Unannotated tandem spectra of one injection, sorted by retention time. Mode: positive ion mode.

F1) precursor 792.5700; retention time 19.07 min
	605.7462(1198)
	606.7056(1888)
	607.6723(10000)
	608.4396(348)
	774.6462(451)
	775.6522(842)

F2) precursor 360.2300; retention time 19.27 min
	199.0765(1476)
	255.1474(2878)
	256.1040(10000)
	281.1475(1305)
	282.1711(1774)
	304.1227(873)
	325.1672(6431)
	342.2794(2474)
	343.1919(1979)
	345.2452(740)

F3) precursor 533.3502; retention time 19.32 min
	193.2077(763)
	313.2792(814)
	399.1885(695)
	411.3354(669)
	413.2577(3621)
	473.4539(1200)
	477.2895(717)
	487.5181(831)
	515.3843(10000)
	516.4222(696)

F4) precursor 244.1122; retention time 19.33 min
	123.1103(316)
	163.1799(368)
	166.9640(568)
	184.1591(349)
	187.1983(419)
	216.2160(954)
	226.2823(10000)
	227.1443(2416)

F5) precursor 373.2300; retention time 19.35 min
	167.2061(959)
	193.0804(1978)
	253.2474(2332)
	255.2344(710)
	269.1615(3018)
	295.2357(3027)
	317.2105(4692)
	331.2647(797)
	355.3821(10000)
	356.3186(1256)

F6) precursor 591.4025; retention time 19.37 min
	533.4186(10000)
	573.4314(950)
	574.5320(3447)

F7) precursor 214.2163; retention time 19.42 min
	141.0003(403)
	158.0271(170)
	168.0568(76)
	214.2168(10000)

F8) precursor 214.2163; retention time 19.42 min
	154.1422(508)
	155.0917(499)
	157.9585(10000)
	171.1967(516)
	179.1427(1140)
	186.1835(489)
	196.0275(4360)
	197.0536(1566)
	211.1126(1349)
	214.2144(1473)

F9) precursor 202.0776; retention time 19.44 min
	131.1051(878)
	141.0058(6338)
	142.1299(4785)
	158.0906(1460)
	159.2052(1774)
	160.1986(1912)
	161.0099(1536)
	183.2056(1428)
	184.1718(10000)
	185.2347(3054)

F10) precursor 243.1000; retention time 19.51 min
	121.1464(791)
	183.1222(1037)
	185.1902(1166)
	201.2206(1777)
	211.1540(833)
	215.2271(1001)
	224.2557(2582)
	225.1805(10000)
	226.1040(996)
	241.0747(2055)

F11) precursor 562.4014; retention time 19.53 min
	287.2024(630)
	299.3372(787)
	442.4742(979)
	485.3802(1614)
	503.7256(793)
	504.3914(635)
	527.4503(890)
	544.4382(6626)
	545.4844(10000)
	546.2562(865)

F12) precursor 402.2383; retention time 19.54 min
	283.3159(910)
	318.1788(10000)
	342.2374(916)
	343.2684(793)
	357.2250(1021)
	365.4339(994)
	367.1489(837)
	383.3555(2590)
	384.2672(6001)
	385.2784(4722)

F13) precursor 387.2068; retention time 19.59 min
	267.2053(1090)
	269.1834(1522)
	309.2809(2447)
	327.3204(1319)
	331.2128(10000)
	351.3350(1681)
	359.3787(997)
	368.4504(2097)
	369.3191(9507)
	370.2856(1401)

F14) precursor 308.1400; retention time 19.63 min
	198.2552(725)
	229.2184(1012)
	230.1233(1400)
	249.0661(746)
	251.1145(3590)
	252.1227(10000)
	272.2651(624)
	289.3268(1677)
	290.3000(3035)
	291.2236(1357)

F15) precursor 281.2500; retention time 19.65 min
	161.0208(487)
	165.1230(414)
	179.2213(446)
	207.0470(1108)
	221.1953(678)
	223.1079(469)
	225.0905(1835)
	235.1698(555)
	245.1921(3311)
	263.1921(10000)

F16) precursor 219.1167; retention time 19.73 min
	91.0367(6313)
	135.0530(4133)
	141.1689(2183)
	149.0802(3525)
	159.1639(2979)
	163.0715(3818)
	173.1748(1722)
	177.1956(3435)
	191.1648(4304)
	201.1417(10000)

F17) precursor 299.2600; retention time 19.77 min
	125.1067(435)
	185.1601(883)
	193.2243(399)
	197.0981(503)
	199.1589(460)
	211.2457(660)
	220.2529(425)
	221.2229(712)
	263.2666(9600)
	281.2796(10000)

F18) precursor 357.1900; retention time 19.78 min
	105.0298(631)
	117.0549(1273)
	163.0791(974)
	217.1296(804)
	219.1250(2017)
	235.1299(2129)
	237.1130(10000)
	301.1515(678)
	321.2192(1600)
	339.2564(8877)

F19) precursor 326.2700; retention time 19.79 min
	183.0531(10000)
	206.1935(504)
	221.1211(344)
	233.1858(320)
	248.1623(332)
	284.3528(793)
	298.3625(712)
	308.3079(1450)
	309.3271(910)

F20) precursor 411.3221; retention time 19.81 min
	235.2615(1508)
	253.2141(4053)
	289.1170(3169)
	307.2226(1725)
	323.2812(866)
	333.2321(3479)
	351.2379(1616)
	375.2631(1065)
	393.3057(10000)
	394.3025(2086)

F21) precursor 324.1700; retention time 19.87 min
	91.0543(326)
	232.1119(5249)
	233.1197(3757)
	324.1747(10000)

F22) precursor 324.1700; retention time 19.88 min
	206.1517(493)
	232.1515(10000)
	233.1828(1663)
	245.0728(644)
	246.2240(404)
	265.3250(412)
	296.2900(523)
	305.3672(729)
	306.3120(1793)
	307.2933(640)

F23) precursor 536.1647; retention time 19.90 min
	149.0447(5850)
	167.0553(2035)
	184.0731(1371)
	221.0842(926)
	223.0633(806)
	281.0509(5166)
	299.0616(10000)
	344.9760(3271)
	359.0283(1354)
	415.0361(1901)

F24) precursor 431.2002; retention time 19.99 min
	117.0517(2129)
	167.0958(2028)
	237.0946(3894)
	307.1762(2551)
	309.1854(1853)
	311.1730(2812)
	327.1795(2177)
	353.1854(2783)
	385.2004(10000)
	413.2370(4556)

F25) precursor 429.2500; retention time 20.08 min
	309.1636(10000)
	318.9272(3550)
	323.1822(1127)
	325.2498(1260)
	341.0680(6226)
	351.2104(1269)
	373.1717(2674)
	401.2773(1884)
	411.2475(7100)
	413.4270(1924)

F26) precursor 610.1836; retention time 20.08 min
	149.0448(1711)
	221.0841(2576)
	239.0948(1820)
	281.0511(1277)
	285.0095(3127)
	299.0616(2285)
	355.0697(10000)
	400.9844(1064)
	415.0360(938)
	418.9955(950)

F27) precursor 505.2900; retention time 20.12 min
	364.3575(1675)
	383.3647(1036)
	418.3905(7725)
	445.4168(2195)
	447.3781(1019)
	449.2952(4324)
	461.3542(1006)
	469.4030(1285)
	487.4971(10000)
	488.4514(1434)

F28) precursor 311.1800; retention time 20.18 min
	105.1105(1523)
	109.1049(1487)
	151.1390(3098)
	165.1586(1516)
	167.1247(1636)
	181.1143(1309)
	205.1227(2566)
	233.1508(10000)
	275.3117(3582)
	293.2800(1626)

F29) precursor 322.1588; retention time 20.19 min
	219.1608(1098)
	244.1952(2654)
	245.2199(1364)
	264.2879(1137)
	266.2342(1376)
	285.2557(1297)
	287.3037(2692)
	290.1114(1166)
	304.2942(8349)
	305.1954(10000)

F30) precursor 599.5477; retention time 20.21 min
	140.0601(362)
	348.2884(519)
	460.4595(5830)
	486.4773(1221)
	487.4863(10000)
	581.3648(403)
	582.5108(489)

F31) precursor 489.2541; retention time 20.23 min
	251.1057(1470)
	367.2537(1136)
	369.3049(991)
	429.2723(1190)
	431.3354(822)
	433.3092(2434)
	453.3081(1617)
	457.3450(1405)
	471.2679(10000)
	472.2532(2284)

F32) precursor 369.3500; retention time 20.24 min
	161.0406(683)
	247.1425(1125)
	249.1373(1377)
	291.1518(5898)
	309.2519(1231)
	313.1446(2238)
	323.2690(653)
	327.2782(718)
	351.2512(10000)
	352.3068(1586)

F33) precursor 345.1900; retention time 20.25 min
	205.0990(781)
	207.1057(2306)
	209.0747(1934)
	223.1079(1216)
	233.1189(2069)
	249.0991(1256)
	251.1239(6797)
	267.1525(621)
	327.1844(10000)
	328.1374(600)

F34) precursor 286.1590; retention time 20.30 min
	95.0856(56)
	268.2633(75)
	286.1591(10000)

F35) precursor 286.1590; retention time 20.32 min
	116.1222(332)
	250.2379(371)
	251.2769(349)
	254.3132(527)
	267.2973(404)
	268.2388(10000)
	269.1369(1192)

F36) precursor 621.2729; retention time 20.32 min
	377.0550(556)
	433.1176(1113)
	509.1487(1350)
	565.2111(9097)
	621.2729(10000)

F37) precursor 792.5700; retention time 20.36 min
	605.6871(1506)
	606.7543(2355)
	607.6756(10000)
	774.5160(492)
	775.6210(439)

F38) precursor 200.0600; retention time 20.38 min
	139.0847(1898)
	140.1199(1530)
	158.1059(10000)
	159.0689(641)
	182.1672(1165)

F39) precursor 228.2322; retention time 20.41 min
	135.1724(1377)
	157.0983(806)
	168.1524(1992)
	169.2139(1235)
	170.2017(1588)
	186.0582(1126)
	193.2412(2954)
	200.2556(986)
	210.1579(10000)
	226.1819(1091)

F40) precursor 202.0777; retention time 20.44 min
	141.1597(4368)
	142.0592(2839)
	142.9758(473)
	156.1254(660)
	160.1472(2404)
	161.1787(489)
	184.1701(10000)
	185.0702(2598)
	200.1316(496)

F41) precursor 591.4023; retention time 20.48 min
	471.2419(2771)
	489.4493(786)
	531.5118(1204)
	533.3675(8545)
	547.2729(814)
	557.7385(926)
	559.2585(1089)
	573.4341(5044)
	574.4554(10000)
	591.4105(8857)

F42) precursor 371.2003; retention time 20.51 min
	199.0879(625)
	205.1706(700)
	227.1481(541)
	249.1296(777)
	301.1667(921)
	313.1902(700)
	315.1587(10000)
	325.1584(1864)
	353.2654(2195)
	355.1771(531)

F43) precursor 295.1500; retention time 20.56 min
	123.1279(738)
	151.1750(615)
	167.1943(3708)
	179.1955(1191)
	193.1400(792)
	217.1787(10000)
	249.2608(1144)
	259.3080(869)
	267.3022(862)
	277.2581(7651)

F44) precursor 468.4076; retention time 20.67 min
	365.3346(327)
	383.3576(1249)
	397.3947(343)
	415.4083(10000)
	450.4186(2507)
	451.4127(4719)

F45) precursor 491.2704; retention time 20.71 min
	184.0616(7534)
	275.2793(1118)
	353.2088(1501)
	369.2657(1444)
	431.3422(1132)
	435.3206(1693)
	455.4115(1306)
	459.2616(1104)
	473.3374(10000)
	474.3930(1129)

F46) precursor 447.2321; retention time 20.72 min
	181.0459(1659)
	193.1311(903)
	221.0813(1896)
	253.0901(1843)
	309.1702(3118)
	325.1629(2003)
	327.1852(3752)
	411.2754(969)
	429.2846(10000)
	431.1521(1888)

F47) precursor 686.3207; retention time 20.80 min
	133.0857(1213)
	255.2316(10000)
	341.0172(460)
	343.0153(488)
	355.0692(604)
	357.0673(591)
	359.0282(1000)
	360.0287(767)
	361.0251(1020)
	431.0871(724)

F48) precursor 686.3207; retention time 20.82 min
	255.1854(2471)
	355.1590(341)
	357.1410(390)
	429.0997(1381)
	430.1192(772)
	431.1291(2246)
	628.4060(331)
	641.4746(371)
	668.5818(1032)
	669.5061(10000)

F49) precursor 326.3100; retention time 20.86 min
	183.1817(946)
	298.3297(10000)
	299.1110(455)
	308.2516(1351)
	309.3483(2195)

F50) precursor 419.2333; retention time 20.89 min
	123.1339(1205)
	221.2359(734)
	265.2945(587)
	297.2573(985)
	359.2876(742)
	361.3621(710)
	363.2077(10000)
	391.4229(702)
	401.4034(8252)
	402.3275(1266)

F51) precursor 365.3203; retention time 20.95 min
	191.1760(3994)
	201.1598(4533)
	203.1951(4116)
	213.1816(6219)
	241.2250(4392)
	253.2653(8557)
	255.2199(7988)
	281.2324(4782)
	309.3164(4953)
	347.3410(10000)

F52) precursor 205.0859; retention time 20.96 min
	135.1429(2349)
	149.0663(10000)
	163.0692(1973)
	164.0587(1598)
	177.2291(3838)
	187.1387(5146)
	197.1537(2494)
	198.1591(1600)
	199.1235(1555)
	199.9678(1346)

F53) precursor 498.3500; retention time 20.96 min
	104.1071(5049)
	105.1103(1648)
	184.0733(10000)
	185.0769(4062)
	186.0776(3218)
	480.3349(1057)
	498.3442(2795)

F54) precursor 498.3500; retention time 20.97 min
	104.0950(862)
	105.0635(316)
	184.0555(3152)
	185.0338(1191)
	186.0677(509)
	478.4315(398)
	479.4536(8154)
	480.4065(10000)

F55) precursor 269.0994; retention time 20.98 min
	95.0502(582)
	97.1059(452)
	123.1250(876)
	141.0149(489)
	149.1844(807)
	151.1561(779)
	169.1612(486)
	233.2298(3459)
	237.2315(485)
	251.2313(10000)

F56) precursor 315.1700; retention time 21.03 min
	105.0435(584)
	117.0854(10000)
	193.1025(2203)
	195.0651(833)
	205.1204(420)
	219.1534(453)
	237.1339(1036)
	296.3412(350)
	297.2117(3303)
	298.3182(328)

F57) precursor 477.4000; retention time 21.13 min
	341.3156(353)
	419.2950(10000)
	420.2888(548)
	421.3471(1493)
	459.3029(1222)
	460.3561(531)

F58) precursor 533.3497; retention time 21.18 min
	193.1292(5059)
	313.1757(8496)
	391.3967(1582)
	392.3452(10000)
	411.4029(704)
	413.2757(5015)
	475.4352(653)
	477.3650(804)
	497.5089(603)
	515.3234(5640)

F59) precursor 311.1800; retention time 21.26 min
	137.0833(1938)
	151.0843(4727)
	167.2036(1992)
	181.0833(2952)
	191.1801(2578)
	205.2553(2288)
	207.1141(10000)
	233.1647(7939)
	275.2947(4182)
	293.2633(8037)

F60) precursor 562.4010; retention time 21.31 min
	202.1376(3025)
	426.2918(2293)
	442.3596(1187)
	502.3628(3174)
	503.3233(6630)
	504.3586(2138)
	527.3744(1569)
	543.3979(1536)
	544.3674(10000)
	545.3981(2928)

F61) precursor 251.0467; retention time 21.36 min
	123.1132(1088)
	145.1000(2078)
	149.0362(651)
	167.1314(905)
	175.1257(563)
	191.1311(795)
	195.1918(657)
	205.2234(737)
	209.2488(785)
	233.1806(10000)

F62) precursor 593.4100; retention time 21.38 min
	405.2234(356)
	473.3268(734)
	509.3679(568)
	533.5540(1052)
	534.3668(1968)
	535.3781(10000)
	537.3143(607)
	575.4099(2751)
	576.2979(857)
	577.2170(2133)

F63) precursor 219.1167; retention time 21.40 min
	121.1359(1298)
	135.1665(4639)
	141.0091(2908)
	145.0494(2277)
	149.1772(6313)
	159.1244(2273)
	178.0829(2306)
	191.1926(3494)
	201.1584(10000)
	204.1296(1166)

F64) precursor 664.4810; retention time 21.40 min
	104.1071(2744)
	146.9807(1929)
	184.0734(10000)
	485.2610(3948)
	495.2622(2083)
	496.2725(2683)
	544.3381(2284)
	552.3298(3792)
	608.4075(1449)
	659.3484(1249)

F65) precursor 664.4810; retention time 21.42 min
	544.4420(1014)
	551.5120(322)
	552.4548(327)
	604.8091(823)
	606.4055(10000)
	608.6151(2240)
	609.4594(356)
	629.5145(434)
	646.4892(1653)
	647.5534(2415)

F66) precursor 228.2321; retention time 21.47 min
	85.0592(629)
	118.0704(566)
	141.1398(493)
	151.1706(518)
	166.1402(482)
	168.1211(1368)
	182.2146(924)
	187.1013(530)
	210.2509(10000)
	211.2108(5967)

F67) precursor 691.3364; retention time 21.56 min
	221.0998(1685)
	497.3974(1113)
	555.5435(1147)
	631.5527(1006)
	633.4897(2517)
	635.4242(950)
	645.4355(984)
	672.6082(1741)
	673.5610(10000)
	674.6401(2322)

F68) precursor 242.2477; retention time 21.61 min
	60.0549(770)
	172.2052(675)
	182.1996(2211)
	183.1691(1804)
	189.2144(916)
	207.2510(1350)
	214.2025(1207)
	221.8585(1437)
	224.1778(10000)
	225.2230(2836)

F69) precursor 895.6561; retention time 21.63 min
	543.5172(1913)
	623.4817(1638)
	688.8727(3531)
	710.7743(3490)
	797.7352(2307)
	808.6366(4891)
	835.0516(3160)
	851.7040(2550)
	877.6281(10000)
	879.6371(1723)

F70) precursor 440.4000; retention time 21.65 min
	367.3753(470)
	369.3910(3616)
	385.4080(802)
	386.4316(398)
	387.4091(7808)
	404.4410(492)
	420.4897(363)
	422.4141(10000)
	423.4390(491)

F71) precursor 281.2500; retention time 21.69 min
	123.0657(674)
	161.1025(942)
	179.1707(815)
	205.1465(941)
	206.0951(895)
	207.0303(1379)
	221.0850(765)
	235.2322(1105)
	245.2168(2617)
	263.1956(10000)

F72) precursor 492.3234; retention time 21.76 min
	351.3494(1040)
	431.3027(1053)
	435.3941(818)
	436.2990(3032)
	447.3826(1007)
	449.3206(1022)
	457.3282(561)
	460.4400(583)
	474.3997(5435)
	475.3639(10000)

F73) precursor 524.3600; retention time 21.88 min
	184.0205(2134)
	185.0013(677)
	186.0627(446)
	504.4370(339)
	505.4476(1719)
	506.4128(10000)
	507.1625(638)

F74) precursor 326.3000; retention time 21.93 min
	256.2564(307)
	270.2769(452)
	284.2883(984)
	291.2828(363)
	298.3501(10000)
	308.3198(2361)
	309.3314(1323)

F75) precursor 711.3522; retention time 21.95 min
	184.0733(523)
	264.2682(352)
	369.1819(1495)
	597.2380(2196)
	653.2999(9937)
	711.3574(10000)

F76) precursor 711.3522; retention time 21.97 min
	653.3859(10000)
	654.2637(432)
	693.5267(917)

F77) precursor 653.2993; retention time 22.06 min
	369.2257(1821)
	597.3045(10000)
	635.3555(441)

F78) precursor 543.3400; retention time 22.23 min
	313.1962(1143)
	324.3132(1772)
	457.3658(968)
	483.1963(1752)
	485.4172(3732)
	507.4679(1455)
	508.4447(1081)
	514.0970(1409)
	525.3177(10000)
	526.2834(3228)

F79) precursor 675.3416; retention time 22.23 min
	105.0335(2487)
	125.0004(353)
	184.0733(10000)
	185.0768(491)
	221.0955(493)
	282.2780(575)
	409.1758(546)
	471.1291(328)

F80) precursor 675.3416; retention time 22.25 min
	184.0139(5508)
	221.0538(4878)
	225.0568(3089)
	351.1128(6225)
	463.1502(4535)
	539.3740(2315)
	614.9915(2168)
	619.3242(4083)
	657.4636(10000)
	658.4333(2346)

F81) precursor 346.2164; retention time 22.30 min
	131.0614(616)
	206.1479(575)
	207.0848(10000)
	233.1131(1449)
	268.2471(684)
	283.3344(763)
	286.2889(380)
	311.1952(9902)
	328.2763(1794)
	329.2860(677)

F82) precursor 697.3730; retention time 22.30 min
	184.0730(748)
	369.1821(2981)
	398.2578(5381)
	433.1579(980)
	577.5114(1003)
	583.2549(1710)
	599.4954(737)
	611.3272(5015)
	621.2944(517)
	639.3209(10000)

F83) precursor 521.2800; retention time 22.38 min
	193.1552(355)
	297.2048(755)
	323.2262(1520)
	399.2962(1138)
	401.2519(10000)
	489.4355(570)
	503.4254(2979)
	504.4167(312)

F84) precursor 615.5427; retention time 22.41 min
	460.5175(642)
	476.5309(4131)
	502.5873(990)
	503.5285(10000)
	504.4639(458)

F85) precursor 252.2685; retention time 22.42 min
	122.9839(1293)
	138.0419(1394)
	139.0725(1119)
	180.2028(2079)
	194.1736(2400)
	195.2129(876)
	210.2383(3918)
	225.2423(2583)
	234.2047(10000)
	235.2927(1100)

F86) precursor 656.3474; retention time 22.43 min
	300.2644(771)
	356.2893(981)
	357.3216(1229)
	520.2366(1174)
	541.5441(869)
	598.5082(1436)
	600.3380(1637)
	620.3845(657)
	638.5903(3005)
	639.4550(10000)

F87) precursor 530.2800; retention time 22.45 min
	120.9662(9243)
	133.1012(766)
	145.9977(386)
	164.0084(7046)
	222.9977(673)
	367.2844(10000)
	389.2664(3076)
	441.2378(3599)
	487.2437(2363)

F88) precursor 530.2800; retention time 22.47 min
	163.9427(1114)
	389.3033(1050)
	441.2779(505)
	484.3518(1382)
	485.3964(1364)
	487.2843(10000)

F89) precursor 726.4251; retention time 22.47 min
	282.2786(5811)
	369.1824(6318)
	485.2637(3410)
	542.4904(7051)
	543.4949(2932)
	583.2596(2317)
	605.5475(2315)
	611.3265(6054)
	639.3221(10000)
	666.4806(2282)

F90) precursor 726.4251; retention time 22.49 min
	427.3062(532)
	544.5359(377)
	627.6464(815)
	628.6876(517)
	639.4326(10000)
	650.5088(551)
	666.5629(1370)
	667.6646(967)
	708.6388(928)
	709.5029(442)

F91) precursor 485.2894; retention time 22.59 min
	133.0200(10000)
	147.0630(1287)
	169.0178(1804)
	187.0488(836)
	333.1768(2316)
	335.2067(1087)
	351.1530(5928)
	466.3718(732)
	467.3148(3650)
	468.2976(787)

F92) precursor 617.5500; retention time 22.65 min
	461.5135(329)
	462.4590(707)
	476.5182(594)
	477.4960(2418)
	478.4999(2878)
	503.5165(1387)
	504.5158(7178)
	505.5143(10000)
	561.2286(468)
	599.5555(471)

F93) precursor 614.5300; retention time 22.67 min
	140.0838(369)
	364.3276(391)
	460.4800(1140)
	475.4938(1306)
	476.4843(3535)
	501.6138(473)
	502.4948(5854)
	503.4538(10000)
	504.1092(345)

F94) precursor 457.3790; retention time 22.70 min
	335.2900(808)
	337.2057(2025)
	353.2247(745)
	397.3479(773)
	399.3907(935)
	401.2443(2155)
	421.3586(1135)
	425.3545(909)
	439.3238(10000)
	440.3077(2113)

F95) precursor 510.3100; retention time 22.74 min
	184.0800(554)
	367.3522(2297)
	368.3660(2148)
	369.3797(10000)
	492.4765(2925)
	493.4329(326)

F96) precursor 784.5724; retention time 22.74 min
	184.0732(7051)
	207.9979(1034)
	252.2683(692)
	264.2682(342)
	282.2791(10000)
	577.5195(316)

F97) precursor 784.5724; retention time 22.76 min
	184.0224(1573)
	282.2485(9092)
	300.2438(10000)
	485.2685(914)
	639.4342(770)
	697.5616(1028)
	725.6268(1431)
	766.5240(1300)
	767.7103(1898)
	784.5680(1976)

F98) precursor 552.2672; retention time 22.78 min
	167.9798(2047)
	184.0735(2072)
	185.0773(527)
	185.9904(616)
	441.2378(7959)
	463.2203(662)
	484.2799(788)
	506.2621(5645)
	509.2229(598)
	552.2677(10000)

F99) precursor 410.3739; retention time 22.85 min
	290.2845(988)
	309.2720(881)
	350.2199(1153)
	352.3355(7036)
	365.3643(937)
	369.1776(2112)
	374.3082(5596)
	391.4015(923)
	392.3343(10000)
	393.3615(4219)

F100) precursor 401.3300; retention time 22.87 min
	144.0129(615)
	183.9813(557)
	246.2309(1274)
	247.2314(1062)
	277.1811(713)
	300.8901(701)
	310.1342(1097)
	353.2116(1274)
	383.3219(10000)
	384.2918(1041)

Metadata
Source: Homo sapiens
Mass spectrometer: LTQ Orbitrap Velos
Preparation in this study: MPLEx chloroform/methanol extraction of cells; lipid (organic) phase dried and analysed by reversed-phase LC-MS/MS on LTQ Orbitrap Velos, positive mode, HSS T3 column.
Sample: treatment: icMERS-CoV infection; material: primary human airway epithelial cells; extract: MPLEx chloroform/methanol, lipid phase; time: 12 h; method: lipidomics, positive mode, LC-MS/MS, LTQ Orbitrap Velos
Study: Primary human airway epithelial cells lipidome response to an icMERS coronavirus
